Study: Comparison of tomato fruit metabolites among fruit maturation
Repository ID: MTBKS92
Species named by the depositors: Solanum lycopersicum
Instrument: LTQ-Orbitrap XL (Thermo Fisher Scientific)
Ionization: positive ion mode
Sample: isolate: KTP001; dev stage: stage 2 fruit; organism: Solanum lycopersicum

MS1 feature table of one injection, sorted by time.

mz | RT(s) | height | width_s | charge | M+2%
190.065 | 150 | 9.5e4 | 20 | - | -
190.045 | 150 | 9.5e4 | 21 | - | -
190.076 | 150 | 9.1e4 | 20 | - | -
190.072 | 150 | 8.9e4 | 20 | - | -
577.937 | 150 | 8.3e4 | 15 | - | -
457.040 | 150 | 7.0e4 | 20 | - | -
190.084 | 150 | 7.0e4 | 22 | - | -
199.305 | 150 | 7.0e4 | 15 | - | -
658.141 | 150 | 5.7e4 | 16 | - | -
198.517 | 150 | 4.7e4 | 11 | - | -
190.102 | 150 | 3.9e4 | 25 | - | -
520.203 | 150 | 3.5e4 | 15 | - | -
149.056 | 150 | 3.5e4 | 8 | - | -
166.347 | 150 | 3.2e4 | 11 | - | -
120.076 | 151 | 2.2e5 | 14 | - | -
166.072 | 151 | 1.6e5 | 18 | - | -
120.090 | 151 | 9.8e4 | 13 | - | -
577.951 | 151 | 9.7e4 | 7 | - | -
190.088 | 151 | 7.2e4 | 18 | - | -
457.047 | 151 | 6.2e4 | 14 | - | -
578.019 | 151 | 5.4e4 | 14 | - | -
285.083 | 151 | 5.0e4 | 20 | - | -
577.873 | 151 | 4.8e4 | 10 | - | -
199.392 | 151 | 4.3e4 | 18 | - | -
797.240 | 151 | 4.0e4 | 18 | - | -
335.789 | 151 | 3.8e4 | 24 | - | -
166.102 | 153 | 2.1e5 | 11 | 1 | -
166.063 | 153 | 1.7e5 | 15 | - | -
107.049 | 153 | 9.6e4 | 14 | - | -
578.030 | 153 | 8.7e4 | 10 | - | -
534.191 | 153 | 8.5e4 | 11 | 1 | -
328.139 | 153 | 8.0e4 | 28 | - | -
209.092 | 153 | 7.5e4 | 19 | - | -
119.067 | 153 | 5.3e4 | 9 | - | -
118.065 | 153 | 5.2e4 | 9 | - | -
310.128 | 153 | 4.9e4 | 27 | - | -
204.042 | 153 | 4.3e4 | 10 | - | -
166.366 | 153 | 4.0e4 | 16 | - | -
198.504 | 153 | 3.8e4 | 16 | - | -
358.113 | 153 | 3.6e4 | 12 | - | -
